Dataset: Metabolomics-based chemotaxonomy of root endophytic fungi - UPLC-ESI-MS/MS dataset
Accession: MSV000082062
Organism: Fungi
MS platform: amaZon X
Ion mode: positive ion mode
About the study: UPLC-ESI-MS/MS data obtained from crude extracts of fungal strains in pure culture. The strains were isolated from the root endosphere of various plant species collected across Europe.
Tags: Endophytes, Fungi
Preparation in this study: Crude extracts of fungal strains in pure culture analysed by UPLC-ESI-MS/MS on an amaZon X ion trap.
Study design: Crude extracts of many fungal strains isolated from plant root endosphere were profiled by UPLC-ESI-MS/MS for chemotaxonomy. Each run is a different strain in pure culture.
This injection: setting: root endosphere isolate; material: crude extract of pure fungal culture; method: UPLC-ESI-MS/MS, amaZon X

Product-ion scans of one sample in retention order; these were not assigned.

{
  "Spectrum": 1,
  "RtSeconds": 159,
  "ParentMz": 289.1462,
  "data": [[271.087, 100], [211.090, 42], [241.040, 22], [253.030, 12], [261.214, 12], [217.209, 12], [165.083, 10], [268.967, 9], [230.181, 9], [224.976, 8], [269.209, 7], [198.106, 7], [134.114, 7], [198.777, 6]]
}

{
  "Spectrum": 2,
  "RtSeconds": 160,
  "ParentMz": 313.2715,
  "data": [[177.092, 100], [294.984, 98], [237.178, 84], [239.198, 62], [137.157, 62], [188.016, 61], [243.178, 46], [109.122, 40], [216.057, 40], [144.961, 39], [266.985, 39], [238.753, 39], [284.103, 35], [203.212, 31]]
}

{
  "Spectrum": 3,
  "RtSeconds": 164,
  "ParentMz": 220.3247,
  "data": [[202.083, 100], [161.096, 52], [200.900, 33], [201.110, 14], [172.016, 7], [144.079, 7], [179.053, 6], [189.100, 6], [203.137, 5], [158.869, 5], [190.084, 5], [200.023, 5], [177.992, 4], [203.899, 3]]
}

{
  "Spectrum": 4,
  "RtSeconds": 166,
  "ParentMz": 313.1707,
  "data": [[177.069, 100], [188.045, 86], [297.151, 79], [295.064, 53], [123.022, 41], [296.318, 39], [145.147, 34], [239.136, 31], [175.101, 25], [151.085, 25], [251.060, 23], [283.131, 23], [253.080, 22], [293.167, 19]]
}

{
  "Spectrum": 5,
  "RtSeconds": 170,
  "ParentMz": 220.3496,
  "data": [[200.921, 100], [202.070, 71], [161.128, 70], [201.242, 21], [177.114, 19], [135.147, 15], [189.967, 10], [145.053, 9], [160.016, 7], [178.080, 6], [131.084, 6], [190.946, 6], [176.021, 5], [162.834, 5]]
}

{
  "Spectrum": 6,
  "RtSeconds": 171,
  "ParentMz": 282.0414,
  "data": [[180.032, 100], [247.184, 37], [265.246, 33], [263.123, 15], [135.122, 11], [182.100, 9], [109.134, 7], [181.137, 7], [237.016, 7], [245.261, 6], [264.275, 6], [163.139, 6], [153.051, 5], [147.070, 5]]
}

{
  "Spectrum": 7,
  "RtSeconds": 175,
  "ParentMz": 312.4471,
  "data": [[177.017, 100], [188.063, 62], [145.039, 58], [178.036, 11], [295.045, 11], [117.058, 8], [146.085, 6], [189.013, 5], [257.295, 5], [161.939, 4], [125.105, 3], [206.130, 3], [175.192, 3], [107.073, 3]]
}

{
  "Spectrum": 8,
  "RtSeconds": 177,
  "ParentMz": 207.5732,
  "data": [[189.082, 100], [190.085, 40], [187.981, 38], [190.921, 37], [171.113, 16], [161.115, 9], [162.116, 8], [139.040, 7], [178.958, 7], [177.984, 2]]
}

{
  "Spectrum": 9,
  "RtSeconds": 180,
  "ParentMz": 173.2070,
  "data": [[143.023, 100], [130.866, 41], [140.958, 25], [148.948, 9], [149.812, 3]]
}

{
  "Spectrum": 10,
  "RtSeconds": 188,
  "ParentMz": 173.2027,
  "data": [[131.108, 100], [125.959, 68], [153.115, 67], [148.115, 65], [140.865, 57], [154.989, 47], [148.996, 45]]
}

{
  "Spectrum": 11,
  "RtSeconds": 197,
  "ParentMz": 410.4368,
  "data": [[384.012, 100], [283.149, 73], [391.109, 59], [392.073, 39], [190.076, 34], [289.122, 26], [162.121, 25], [393.279, 23], [387.858, 17], [394.006, 14], [191.072, 12], [383.259, 12], [312.021, 11], [175.118, 11]]
}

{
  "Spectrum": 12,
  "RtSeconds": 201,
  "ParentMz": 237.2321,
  "data": [[118.052, 100], [195.049, 19], [177.091, 10], [217.097, 8], [149.949, 7], [108.093, 5], [173.041, 5], [219.104, 3], [177.911, 3], [218.137, 3], [131.103, 2], [191.060, 2], [207.029, 2]]
}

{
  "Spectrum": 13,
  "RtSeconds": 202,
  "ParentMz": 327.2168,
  "data": [[133.049, 100], [283.102, 78], [308.062, 76], [309.113, 65], [307.074, 52], [311.090, 38], [225.053, 29], [308.269, 28], [239.123, 27], [264.143, 25], [176.829, 24], [291.209, 21], [177.103, 19], [282.005, 19]]
}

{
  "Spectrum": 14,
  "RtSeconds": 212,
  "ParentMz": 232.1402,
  "data": [[190.061, 100], [213.072, 79], [214.094, 50], [173.083, 17], [203.188, 12], [201.033, 11], [141.877, 10], [212.055, 9], [215.053, 8], [171.032, 7], [186.849, 7], [115.062, 7], [195.972, 6], [130.109, 6]]
}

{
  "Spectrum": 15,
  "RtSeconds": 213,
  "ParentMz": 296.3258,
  "data": [[278.165, 100], [279.112, 48], [277.177, 41], [199.142, 35], [249.098, 33], [217.103, 27], [175.106, 18], [121.082, 17], [248.074, 16], [144.929, 15], [259.050, 13], [223.023, 11], [268.959, 11], [163.928, 10]]
}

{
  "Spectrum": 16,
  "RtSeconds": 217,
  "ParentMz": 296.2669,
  "data": [[248.065, 100], [278.158, 86], [277.066, 84], [217.118, 52], [249.038, 44], [168.152, 42], [279.090, 37], [145.131, 36], [212.051, 28], [199.121, 28], [265.086, 25], [177.026, 24], [235.178, 23], [161.100, 22]]
}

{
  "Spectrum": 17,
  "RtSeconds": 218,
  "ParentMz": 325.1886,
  "data": [[307.076, 100], [191.059, 19], [308.079, 17], [289.059, 3], [192.092, 2]]
}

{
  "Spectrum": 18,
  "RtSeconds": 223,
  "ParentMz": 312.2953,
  "data": [[177.045, 100], [145.036, 62], [188.014, 61], [178.025, 9], [117.111, 6], [146.040, 5], [189.004, 5], [175.069, 4], [176.026, 2], [115.095, 2]]
}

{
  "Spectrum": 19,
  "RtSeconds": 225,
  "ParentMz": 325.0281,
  "data": [[307.087, 100], [191.048, 26], [308.044, 18], [305.180, 9], [306.157, 9], [198.980, 9], [261.104, 6], [192.073, 5], [201.002, 5], [199.908, 4], [310.074, 4], [215.034, 3], [289.060, 3], [317.303, 3]]
}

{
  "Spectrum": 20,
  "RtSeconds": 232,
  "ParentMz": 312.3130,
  "data": [[177.038, 100], [145.051, 90], [188.006, 66], [294.135, 11], [178.034, 10], [117.088, 10], [239.092, 10], [295.060, 9], [293.263, 9], [293.060, 7], [205.039, 5], [266.976, 5], [283.187, 5], [175.121, 5]]
}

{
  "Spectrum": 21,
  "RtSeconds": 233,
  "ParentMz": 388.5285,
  "data": [[371.155, 100], [372.188, 24], [369.212, 16], [370.156, 9], [300.058, 7], [354.031, 7], [353.154, 6], [269.082, 4], [374.213, 4], [186.874, 3], [227.089, 3], [360.129, 3], [362.093, 3], [347.238, 3]]
}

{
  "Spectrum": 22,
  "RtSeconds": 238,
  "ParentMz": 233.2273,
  "data": [[148.079, 100], [214.165, 82], [173.040, 64], [161.055, 50], [163.053, 45], [191.053, 43], [211.868, 42], [188.990, 41], [126.959, 33], [189.959, 32], [213.034, 32], [157.178, 26], [174.066, 26], [146.897, 22]]
}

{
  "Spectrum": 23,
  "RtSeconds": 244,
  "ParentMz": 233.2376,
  "data": [[191.052, 100], [215.075, 57], [213.103, 53], [213.995, 42], [157.038, 38], [187.025, 34], [189.091, 20], [167.959, 15], [161.023, 14], [190.046, 14], [204.068, 13], [176.937, 9], [174.999, 9], [216.022, 8]]
}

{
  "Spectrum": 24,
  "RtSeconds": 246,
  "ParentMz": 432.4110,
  "data": [[415.206, 100], [416.163, 14], [403.147, 12], [414.066, 8], [413.193, 7], [397.166, 6], [417.184, 6], [229.115, 5], [343.107, 4], [309.224, 4], [283.175, 4], [396.171, 3], [327.147, 3], [345.078, 3]]
}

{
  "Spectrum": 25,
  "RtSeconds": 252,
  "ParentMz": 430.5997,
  "data": [[398.284, 100], [234.079, 99], [267.106, 76], [412.278, 60], [207.050, 36], [399.268, 34], [249.102, 29], [236.095, 22], [413.250, 22], [219.079, 20], [415.057, 19], [209.035, 19], [220.101, 17], [394.281, 16]]
}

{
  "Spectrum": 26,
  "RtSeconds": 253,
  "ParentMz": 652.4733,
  "data": [[440.216, 100], [244.084, 89], [441.190, 19], [409.214, 12], [245.026, 10], [227.046, 6], [381.243, 5], [506.299, 3], [614.974, 3], [296.156, 3], [635.139, 2], [442.238, 2], [515.834, 2], [401.116, 2]]
}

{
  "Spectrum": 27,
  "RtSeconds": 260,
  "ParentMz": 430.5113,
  "data": [[413.200, 100], [412.209, 75], [417.228, 68], [414.104, 46], [411.012, 36], [384.068, 31], [415.167, 28], [398.329, 27], [221.015, 24], [422.477, 23], [211.145, 22], [179.082, 22], [338.969, 21], [399.253, 21]]
}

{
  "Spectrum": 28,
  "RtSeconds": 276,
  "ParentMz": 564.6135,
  "data": [[548.336, 100], [435.317, 46], [547.219, 45], [322.229, 19], [545.778, 6], [528.081, 5], [530.057, 5], [546.074, 5], [521.198, 5], [546.907, 5], [517.991, 4], [517.026, 4], [529.016, 4], [547.482, 4]]
}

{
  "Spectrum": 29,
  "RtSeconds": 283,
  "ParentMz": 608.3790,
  "data": [[591.241, 100], [572.960, 19], [503.309, 12], [592.265, 11], [326.913, 10], [572.176, 8], [562.003, 8], [592.016, 8], [571.040, 8], [590.337, 8], [554.033, 7], [588.884, 7], [580.171, 6], [589.909, 6]]
}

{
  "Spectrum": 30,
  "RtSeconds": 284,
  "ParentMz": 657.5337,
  "data": [[639.118, 100], [640.125, 25], [621.127, 15], [486.074, 11], [504.081, 8], [622.148, 8], [487.114, 5], [641.143, 4], [640.269, 3], [488.113, 3]]
}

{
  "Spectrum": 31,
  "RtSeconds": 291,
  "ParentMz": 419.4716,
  "data": [[383.219, 100], [389.220, 84], [401.215, 67], [371.200, 64], [365.214, 48], [402.177, 26], [390.174, 25], [384.214, 18], [347.210, 18], [372.246, 17], [273.006, 16], [400.194, 16], [366.218, 14], [353.143, 11]]
}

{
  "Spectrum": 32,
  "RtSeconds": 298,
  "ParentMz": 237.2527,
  "data": [[118.056, 100], [219.147, 98], [201.152, 33], [163.115, 21], [217.124, 20], [191.140, 14], [195.008, 14], [159.097, 14], [175.154, 10], [161.131, 9], [135.142, 7], [119.143, 7], [133.111, 6], [207.028, 6]]
}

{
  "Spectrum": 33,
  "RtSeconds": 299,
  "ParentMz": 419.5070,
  "data": [[401.213, 100], [383.184, 38], [389.167, 38], [402.210, 33], [400.061, 31], [371.174, 27], [226.827, 25], [365.227, 22], [221.078, 17], [403.213, 12], [230.024, 12], [347.232, 11], [382.120, 10], [373.170, 10]]
}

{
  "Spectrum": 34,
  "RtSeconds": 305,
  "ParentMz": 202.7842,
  "data": [[145.114, 100], [159.122, 76], [155.041, 45], [183.025, 33], [119.129, 31], [173.118, 29], [105.102, 19], [165.172, 17], [131.018, 15], [159.944, 14], [186.086, 11], [175.085, 10], [147.063, 9], [144.019, 9]]
}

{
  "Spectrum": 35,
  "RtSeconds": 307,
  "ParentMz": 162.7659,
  "data": [[119.086, 100], [133.065, 60], [135.090, 22], [158.803, 19], [159.928, 13], [107.076, 11], [143.870, 7]]
}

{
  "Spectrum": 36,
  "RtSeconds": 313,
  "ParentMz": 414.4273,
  "data": [[397.188, 100], [396.107, 73], [271.090, 43], [369.102, 32], [395.208, 30], [250.970, 30], [379.195, 26], [398.190, 24], [371.155, 24], [385.174, 21], [233.164, 19], [372.113, 18], [301.093, 18], [367.188, 16]]
}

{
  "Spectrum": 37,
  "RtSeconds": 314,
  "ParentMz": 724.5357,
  "data": [[722.417, 100], [576.324, 22], [704.455, 22], [705.386, 18], [577.297, 17], [707.341, 12], [414.326, 10], [679.263, 8], [707.051, 7], [415.316, 6], [706.337, 5], [678.149, 5], [578.427, 5], [480.228, 4]]
}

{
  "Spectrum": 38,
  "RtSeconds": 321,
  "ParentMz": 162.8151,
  "data": [[119.068, 100], [120.099, 18], [105.114, 10], [107.108, 7]]
}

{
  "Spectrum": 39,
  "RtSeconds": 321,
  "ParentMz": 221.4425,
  "data": [[163.148, 100], [203.150, 28], [161.141, 26], [119.103, 13], [133.146, 9], [175.094, 9], [147.084, 9], [121.154, 3], [204.093, 3], [109.149, 3], [201.118, 2], [149.059, 2]]
}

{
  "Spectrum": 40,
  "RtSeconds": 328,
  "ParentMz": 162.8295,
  "data": [[119.095, 100], [142.962, 13], [105.078, 12], [143.990, 6], [146.051, 4], [120.051, 3], [103.020, 2]]
}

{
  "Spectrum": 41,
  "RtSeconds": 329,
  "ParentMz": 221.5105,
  "data": [[163.153, 100], [161.128, 42], [203.145, 39], [201.176, 19], [147.094, 18], [119.145, 12], [133.059, 11], [175.186, 8], [121.083, 7], [151.172, 5], [128.125, 5], [164.098, 5], [201.993, 5], [109.093, 4]]
}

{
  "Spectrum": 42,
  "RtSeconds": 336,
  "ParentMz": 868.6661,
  "data": [[850.491, 100], [851.439, 55], [866.422, 42], [722.402, 37], [723.420, 13], [414.313, 9], [852.418, 9], [724.424, 5], [412.255, 4], [378.301, 4], [720.302, 3], [416.256, 3], [396.276, 2], [849.409, 2]]
}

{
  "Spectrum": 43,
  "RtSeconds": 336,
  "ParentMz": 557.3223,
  "data": [[538.994, 100], [539.982, 36], [527.003, 17], [528.013, 6], [540.984, 5], [524.955, 3], [529.037, 2], [525.973, 2]]
}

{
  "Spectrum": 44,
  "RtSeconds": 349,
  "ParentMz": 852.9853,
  "data": [[706.423, 100], [707.388, 52], [398.316, 20], [708.390, 10], [399.356, 9], [380.370, 4], [560.369, 3]]
}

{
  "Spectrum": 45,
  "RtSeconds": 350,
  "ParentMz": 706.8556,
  "data": [[560.346, 100], [561.333, 34], [398.311, 29], [399.350, 10], [562.326, 3], [380.310, 3]]
}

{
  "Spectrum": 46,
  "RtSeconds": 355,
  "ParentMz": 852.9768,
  "data": [[706.419, 100], [707.413, 49], [398.315, 21], [708.393, 18], [399.313, 8], [706.766, 5], [380.403, 3], [560.271, 2]]
}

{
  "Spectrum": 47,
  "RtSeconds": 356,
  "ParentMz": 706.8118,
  "data": [[560.336, 100], [561.342, 37], [398.328, 32], [399.341, 13], [704.370, 8], [380.355, 6], [562.272, 5], [562.444, 3], [563.418, 2]]
}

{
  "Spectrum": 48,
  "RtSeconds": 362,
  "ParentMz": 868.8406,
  "data": [[722.424, 100], [706.414, 95], [723.397, 47], [707.420, 43], [398.336, 41], [399.345, 14], [708.450, 10], [866.524, 10], [850.423, 9], [724.419, 9], [851.414, 7], [380.322, 5], [849.227, 3], [865.495, 3]]
}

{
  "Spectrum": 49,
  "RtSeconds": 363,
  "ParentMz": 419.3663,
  "data": [[401.220, 100], [383.222, 48], [365.150, 19], [402.238, 16], [384.135, 10], [371.174, 8], [313.186, 7], [347.206, 7], [241.122, 7], [331.150, 7], [239.157, 6], [243.119, 5], [245.148, 4], [259.121, 4]]
}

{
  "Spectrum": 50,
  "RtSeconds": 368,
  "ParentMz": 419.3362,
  "data": [[401.202, 100], [383.227, 66], [365.240, 23], [389.219, 17], [371.241, 12], [402.221, 11], [399.211, 11], [353.191, 8], [347.247, 8], [239.150, 7], [267.205, 7], [257.241, 7], [261.158, 6], [313.249, 6]]
}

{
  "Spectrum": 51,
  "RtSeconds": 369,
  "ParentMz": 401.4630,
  "data": [[383.192, 100], [365.212, 24], [371.204, 12], [384.235, 12], [347.229, 8], [366.195, 6], [313.215, 5], [241.120, 5], [239.152, 5], [269.136, 5], [355.254, 5], [337.229, 4], [287.181, 4], [253.090, 4]]
}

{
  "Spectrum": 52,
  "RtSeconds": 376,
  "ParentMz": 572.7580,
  "data": [[540.986, 100], [538.993, 81], [541.956, 37], [552.982, 25], [540.016, 24], [511.039, 23], [512.017, 21], [527.061, 20], [525.993, 15], [554.015, 15], [528.048, 10], [513.046, 7], [554.938, 6], [542.949, 6]]
}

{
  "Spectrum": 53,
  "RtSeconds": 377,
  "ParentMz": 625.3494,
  "data": [[607.273, 100], [608.264, 36], [488.121, 25], [589.274, 20], [590.262, 8], [594.967, 6], [606.292, 6], [489.093, 6], [549.909, 3], [462.093, 3], [563.277, 3], [616.803, 3], [592.008, 3], [490.109, 2]]
}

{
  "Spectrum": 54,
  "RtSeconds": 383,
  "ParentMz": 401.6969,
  "data": [[383.215, 100], [385.239, 27], [384.188, 27], [365.254, 26], [371.170, 19], [367.178, 15], [241.160, 15], [239.140, 11], [355.271, 10], [353.198, 9], [253.135, 8], [291.121, 8], [257.114, 8], [223.116, 8]]
}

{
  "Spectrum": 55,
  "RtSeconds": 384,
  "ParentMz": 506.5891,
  "data": [[488.179, 100], [489.209, 25], [470.225, 20], [471.218, 10], [367.220, 8], [349.244, 7], [385.242, 6], [390.165, 5], [472.257, 5], [350.263, 5], [490.238, 4], [223.141, 4], [331.264, 4], [368.224, 4]]
}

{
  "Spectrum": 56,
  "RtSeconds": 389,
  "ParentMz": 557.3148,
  "data": [[525.000, 100], [525.994, 94], [541.978, 93], [539.004, 48], [542.960, 28], [526.991, 18], [528.986, 13], [540.067, 11], [543.939, 6], [540.974, 5], [496.989, 5], [497.965, 5], [529.961, 3], [527.953, 3]]
}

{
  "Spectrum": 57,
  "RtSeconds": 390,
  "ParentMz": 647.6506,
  "data": [[603.259, 100], [629.276, 86], [604.290, 33], [630.272, 32], [557.294, 23], [601.278, 19], [585.321, 18], [619.346, 16], [602.293, 9], [558.259, 8], [631.265, 8], [611.272, 8], [586.210, 7], [500.300, 7]]
}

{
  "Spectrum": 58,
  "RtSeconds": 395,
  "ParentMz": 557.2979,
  "data": [[541.982, 100], [525.038, 85], [525.972, 80], [539.015, 45], [542.984, 33], [526.988, 21], [539.994, 16], [529.027, 13], [527.987, 9], [543.971, 8], [497.015, 7], [524.020, 4], [530.033, 4], [498.047, 3]]
}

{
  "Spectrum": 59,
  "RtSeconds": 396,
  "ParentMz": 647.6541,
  "data": [[603.300, 100], [629.295, 70], [630.285, 33], [604.264, 32], [557.306, 27], [619.307, 16], [585.267, 15], [601.332, 15], [611.271, 10], [558.284, 8], [575.339, 8], [500.322, 8], [586.269, 7], [620.366, 7]]
}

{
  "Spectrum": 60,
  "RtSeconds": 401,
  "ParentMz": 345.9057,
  "data": [[310.273, 100], [328.320, 61], [326.287, 38], [272.249, 36], [292.316, 20], [311.324, 16], [254.278, 15], [308.306, 14], [293.327, 8], [327.308, 8], [329.298, 8], [284.316, 7], [273.253, 6], [255.182, 3]]
}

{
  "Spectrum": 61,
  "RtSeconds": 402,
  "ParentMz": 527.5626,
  "data": [[510.237, 100], [509.289, 94], [457.125, 72], [367.209, 72], [355.105, 61], [457.304, 46], [511.039, 42], [439.247, 34], [458.161, 25], [273.022, 23], [459.208, 16], [491.232, 16], [497.116, 15], [501.033, 15]]
}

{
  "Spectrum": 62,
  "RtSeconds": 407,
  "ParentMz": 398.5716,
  "data": [[157.127, 100], [159.093, 90], [126.112, 88], [253.226, 83], [383.295, 80], [382.245, 69], [142.094, 57], [327.256, 53], [304.991, 53], [197.085, 52], [271.032, 48], [169.126, 48], [225.179, 48], [185.131, 45]]
}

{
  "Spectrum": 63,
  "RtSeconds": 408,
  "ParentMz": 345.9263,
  "data": [[310.283, 100], [326.270, 99], [328.293, 57], [272.244, 32], [327.235, 31], [292.272, 19], [308.315, 18], [254.188, 12], [309.225, 10], [258.300, 6], [311.259, 5], [240.256, 4], [284.153, 4], [298.317, 3]]
}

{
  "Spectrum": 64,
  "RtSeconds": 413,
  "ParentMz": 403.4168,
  "data": [[385.240, 100], [367.219, 58], [386.226, 22], [241.135, 21], [349.245, 19], [223.166, 15], [253.161, 15], [355.211, 14], [368.243, 13], [331.251, 11], [291.197, 10], [327.254, 8], [271.123, 8], [339.270, 7]]
}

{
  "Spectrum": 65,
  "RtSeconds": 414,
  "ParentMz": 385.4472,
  "data": [[367.244, 100], [349.207, 38], [241.145, 37], [223.163, 21], [368.216, 20], [253.172, 19], [337.207, 12], [259.168, 12], [239.145, 12], [350.223, 11], [331.258, 11], [235.175, 9], [293.206, 8], [309.195, 8]]
}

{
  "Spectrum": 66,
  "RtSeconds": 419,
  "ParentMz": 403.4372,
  "data": [[385.233, 100], [367.225, 55], [386.225, 27], [241.149, 18], [355.205, 16], [349.286, 14], [368.232, 12], [373.255, 10], [331.279, 10], [337.215, 9], [327.217, 8], [223.132, 8], [235.185, 8], [253.161, 8]]
}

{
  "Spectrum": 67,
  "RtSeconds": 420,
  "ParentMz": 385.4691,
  "data": [[367.218, 100], [368.217, 35], [241.152, 34], [349.240, 33], [253.133, 20], [350.220, 18], [259.118, 12], [293.175, 12], [257.138, 11], [291.226, 10], [331.202, 9], [242.211, 8], [211.135, 7], [337.232, 7]]
}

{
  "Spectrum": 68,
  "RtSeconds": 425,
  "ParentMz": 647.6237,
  "data": [[603.286, 100], [629.288, 72], [604.265, 39], [557.314, 25], [630.293, 23], [601.350, 15], [619.303, 14], [585.352, 13], [558.320, 10], [575.298, 9], [605.289, 7], [586.265, 7], [611.269, 7], [631.264, 7]]
}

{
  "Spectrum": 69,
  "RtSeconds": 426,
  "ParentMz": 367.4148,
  "data": [[349.225, 100], [350.281, 63], [241.178, 26], [223.133, 25], [331.185, 25], [253.144, 23], [239.136, 20], [235.131, 15], [259.123, 14], [257.110, 13], [237.182, 13], [307.182, 11], [348.218, 11], [309.182, 11]]
}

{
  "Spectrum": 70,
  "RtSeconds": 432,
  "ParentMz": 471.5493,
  "data": [[426.148, 100], [245.155, 87], [424.154, 79], [454.268, 53], [425.125, 52], [340.171, 45], [427.161, 30], [227.125, 30], [452.257, 25], [453.193, 24], [295.202, 22], [455.153, 21], [199.168, 16], [436.246, 15]]
}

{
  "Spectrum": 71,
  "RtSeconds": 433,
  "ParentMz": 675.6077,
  "data": [[631.318, 100], [657.306, 79], [632.284, 34], [658.308, 30], [585.361, 24], [629.338, 16], [647.342, 14], [613.302, 14], [586.364, 11], [639.339, 10], [528.357, 8], [659.332, 8], [603.324, 8], [614.285, 7]]
}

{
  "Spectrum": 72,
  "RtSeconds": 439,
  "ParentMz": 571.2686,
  "data": [[553.017, 100], [534.982, 86], [539.037, 33], [554.023, 31], [535.975, 30], [540.014, 12], [554.955, 8], [541.063, 6], [536.994, 5], [511.953, 3], [555.869, 3], [524.997, 3], [511.098, 3]]
}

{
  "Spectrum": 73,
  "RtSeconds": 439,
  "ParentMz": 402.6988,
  "data": [[383.224, 100], [385.212, 89], [384.218, 59], [367.262, 52], [365.197, 34], [371.208, 23], [355.202, 18], [353.201, 16], [349.180, 14], [241.073, 14], [366.300, 12], [253.166, 12], [259.173, 11], [243.168, 10]]
}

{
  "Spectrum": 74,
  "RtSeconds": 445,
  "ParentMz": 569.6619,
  "data": [[509.290, 100], [510.247, 28], [353.172, 10], [511.289, 8], [354.158, 3]]
}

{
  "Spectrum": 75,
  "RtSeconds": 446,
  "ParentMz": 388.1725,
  "data": [[370.316, 100], [352.328, 26], [371.303, 14], [368.276, 13], [353.334, 9], [350.242, 6], [369.332, 6], [351.268, 2], [258.165, 2]]
}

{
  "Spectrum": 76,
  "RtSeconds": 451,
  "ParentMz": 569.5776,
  "data": [[509.260, 100], [510.294, 24], [353.192, 13], [511.302, 5], [552.947, 4]]
}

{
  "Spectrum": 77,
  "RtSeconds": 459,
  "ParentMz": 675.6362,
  "data": [[631.292, 100], [657.321, 75], [632.302, 30], [658.288, 24], [585.337, 18], [647.383, 17], [613.317, 16], [629.376, 12], [633.355, 11], [603.360, 8], [586.304, 8], [528.346, 7], [639.249, 7], [648.343, 7]]
}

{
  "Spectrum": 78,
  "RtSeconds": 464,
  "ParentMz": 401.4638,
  "data": [[383.203, 100], [371.230, 35], [365.226, 30], [384.216, 22], [353.221, 15], [243.148, 7], [347.170, 7], [267.192, 7], [382.342, 7], [372.238, 7], [239.122, 6], [339.209, 6], [225.127, 5], [295.248, 5]]
}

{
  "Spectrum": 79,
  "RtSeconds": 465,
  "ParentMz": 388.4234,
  "data": [[352.311, 100], [370.323, 88], [353.301, 24], [371.291, 15], [326.335, 6], [369.326, 5], [334.339, 3], [368.303, 3], [314.300, 2], [268.276, 2]]
}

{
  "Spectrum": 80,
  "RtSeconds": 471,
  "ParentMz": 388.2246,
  "data": [[352.358, 100], [370.303, 86], [368.305, 68], [314.293, 29], [353.327, 26], [369.308, 16], [371.292, 15], [350.320, 8], [340.378, 7], [315.281, 6], [326.342, 5], [341.315, 3], [351.348, 3], [334.287, 2]]
}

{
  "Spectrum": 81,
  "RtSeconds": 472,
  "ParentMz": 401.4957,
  "data": [[383.180, 100], [384.203, 25], [365.154, 18], [382.220, 17], [339.199, 11], [371.271, 8], [241.209, 7], [259.071, 6], [257.215, 6], [243.172, 6], [225.141, 5], [221.146, 5], [372.226, 4], [223.079, 4]]
}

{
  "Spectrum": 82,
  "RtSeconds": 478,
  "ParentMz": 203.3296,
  "data": [[147.117, 100], [161.178, 79], [175.121, 63], [107.139, 51], [133.125, 47], [109.123, 46], [119.152, 45], [121.110, 29], [105.112, 13], [123.109, 11], [135.122, 10], [148.136, 4], [110.146, 2]]
}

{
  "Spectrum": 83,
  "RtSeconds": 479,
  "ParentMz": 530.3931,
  "data": [[512.215, 100], [466.231, 100], [292.041, 95], [467.197, 33], [513.203, 32], [277.056, 27], [293.078, 25], [321.048, 19], [242.022, 18], [244.040, 12], [278.022, 11], [264.033, 11], [246.079, 10], [495.214, 10]]
}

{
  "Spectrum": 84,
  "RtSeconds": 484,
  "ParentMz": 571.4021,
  "data": [[555.993, 100], [556.985, 35], [511.050, 27], [538.975, 16], [512.027, 9], [540.950, 8], [557.971, 7], [540.001, 6], [496.981, 3], [513.037, 2]]
}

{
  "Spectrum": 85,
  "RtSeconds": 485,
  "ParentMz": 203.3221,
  "data": [[175.148, 100], [147.133, 66], [161.161, 33], [105.050, 26], [121.096, 26], [133.093, 21], [186.053, 18], [119.162, 16], [125.108, 15], [159.136, 14], [107.100, 11], [152.114, 5]]
}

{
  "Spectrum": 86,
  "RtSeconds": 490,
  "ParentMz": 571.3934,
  "data": [[555.997, 100], [511.017, 41], [556.971, 35], [539.016, 18], [511.990, 12], [540.004, 8], [558.013, 8], [540.956, 7], [497.008, 4], [513.038, 3], [541.972, 2]]
}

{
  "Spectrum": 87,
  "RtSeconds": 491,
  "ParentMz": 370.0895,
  "data": [[351.266, 100], [352.308, 99], [350.291, 44], [353.332, 18], [339.239, 16], [225.149, 15], [223.123, 14], [311.208, 14], [333.250, 13], [310.334, 12], [237.138, 12], [341.279, 9], [201.125, 9], [243.169, 8]]
}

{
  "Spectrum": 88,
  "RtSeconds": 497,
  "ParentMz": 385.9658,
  "data": [[367.239, 100], [368.266, 74], [350.299, 45], [366.317, 26], [312.223, 21], [369.220, 19], [273.217, 17], [349.230, 17], [332.246, 16], [351.291, 14], [339.311, 13], [355.243, 11], [223.130, 9], [241.132, 9]]
}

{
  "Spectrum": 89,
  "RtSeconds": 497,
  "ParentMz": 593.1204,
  "data": [[577.933, 100], [562.975, 37], [578.944, 34], [561.975, 26], [565.048, 25], [546.991, 22], [560.914, 14], [542.936, 12], [576.902, 12], [574.933, 11], [547.997, 9], [565.936, 8], [543.946, 8], [576.043, 8]]
}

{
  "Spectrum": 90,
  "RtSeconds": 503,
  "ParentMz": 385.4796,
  "data": [[367.242, 100], [368.236, 27], [349.233, 16], [253.110, 14], [223.169, 11], [355.188, 11], [366.296, 11], [273.192, 9], [255.168, 9], [241.148, 8], [309.205, 8], [259.126, 8], [293.204, 7], [257.134, 7]]
}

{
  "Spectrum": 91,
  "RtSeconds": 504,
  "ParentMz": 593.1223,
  "data": [[561.996, 100], [562.959, 41], [563.973, 18], [532.979, 8], [564.967, 8], [547.004, 3], [577.928, 3], [533.915, 2]]
}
